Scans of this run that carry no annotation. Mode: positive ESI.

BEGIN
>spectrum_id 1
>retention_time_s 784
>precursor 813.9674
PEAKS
725.4718:100%
726.4414:54%
795.5768:49%
796.5132:46%
684.4205:38%
557.2290:30%
629.3996:18%
685.3812:18%
727.4646:18%
683.4855:17%
END

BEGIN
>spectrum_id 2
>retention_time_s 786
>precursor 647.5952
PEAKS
565.1389:100%
547.2090:62%
475.1672:59%
630.3305:44%
567.1540:44%
317.0128:38%
628.5263:35%
629.5707:32%
507.1475:29%
628.2452:29%
END

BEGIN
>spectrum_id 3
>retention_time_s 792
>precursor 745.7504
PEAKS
433.1048:100%
335.0002:39%
434.0909:23%
603.4105:12%
617.3212:11%
575.2966:7%
336.0776:7%
727.3281:7%
665.2258:6%
616.2900:6%
END

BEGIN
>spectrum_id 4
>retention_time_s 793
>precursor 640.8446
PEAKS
283.0966:100%
639.2103:34%
559.4005:25%
254.8969:24%
226.8971:23%
624.7404:23%
559.0869:18%
621.3377:18%
484.2558:17%
622.4589:15%
END

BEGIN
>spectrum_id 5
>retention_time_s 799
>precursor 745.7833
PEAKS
433.1001:100%
335.0541:45%
434.0800:40%
336.0342:18%
617.3015:18%
463.1212:15%
727.4667:11%
489.1182:9%
464.0601:7%
728.4301:7%
END

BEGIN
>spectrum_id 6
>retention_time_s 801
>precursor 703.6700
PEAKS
367.1118:100%
533.2310:87%
685.3747:74%
423.1211:71%
446.9825:45%
659.2551:44%
531.2000:43%
519.1489:41%
368.0354:39%
661.7086:35%
END

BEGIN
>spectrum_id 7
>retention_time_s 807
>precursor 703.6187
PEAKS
563.3259:100%
492.2892:80%
518.2745:52%
447.0770:49%
572.3032:45%
649.3030:39%
643.3659:38%
685.3528:35%
530.2408:34%
435.0938:34%
END

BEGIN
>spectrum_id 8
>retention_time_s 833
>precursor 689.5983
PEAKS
608.5073:100%
349.8669:78%
461.1468:51%
560.3582:48%
473.1783:48%
357.0532:46%
575.0847:44%
506.2096:33%
549.4623:30%
446.9593:27%
END

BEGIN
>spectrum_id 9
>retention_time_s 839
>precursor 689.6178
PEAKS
434.9100:100%
549.2991:92%
607.4113:79%
351.4281:70%
415.0219:46%
431.9284:44%
515.2427:43%
551.3032:36%
463.2742:35%
495.2720:34%
END

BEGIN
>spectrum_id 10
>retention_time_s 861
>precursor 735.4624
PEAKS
653.2859:100%
501.1576:76%
654.2855:62%
519.1523:45%
502.1818:35%
520.1304:32%
385.0865:31%
533.1619:19%
655.2966:11%
386.1095:8%
END

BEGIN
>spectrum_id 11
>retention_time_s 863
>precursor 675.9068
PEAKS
541.2052:100%
389.0142:97%
418.8825:50%
645.4253:38%
631.2538:32%
658.4522:29%
542.1732:26%
657.3345:26%
511.1780:22%
365.0261:21%
END

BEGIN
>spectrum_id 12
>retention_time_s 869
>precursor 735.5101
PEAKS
654.3916:100%
520.2123:71%
655.2739:62%
653.3671:54%
674.9327:45%
717.4903:42%
688.0533:40%
716.3662:29%
240.0533:26%
491.1154:24%
END

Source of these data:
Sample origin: Fungi
Acquired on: amaZon X
Preparation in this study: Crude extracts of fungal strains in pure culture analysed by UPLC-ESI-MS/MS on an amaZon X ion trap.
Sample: setting: root endosphere isolate; material: crude extract of pure fungal culture; method: UPLC-ESI-MS/MS, amaZon X
Dataset: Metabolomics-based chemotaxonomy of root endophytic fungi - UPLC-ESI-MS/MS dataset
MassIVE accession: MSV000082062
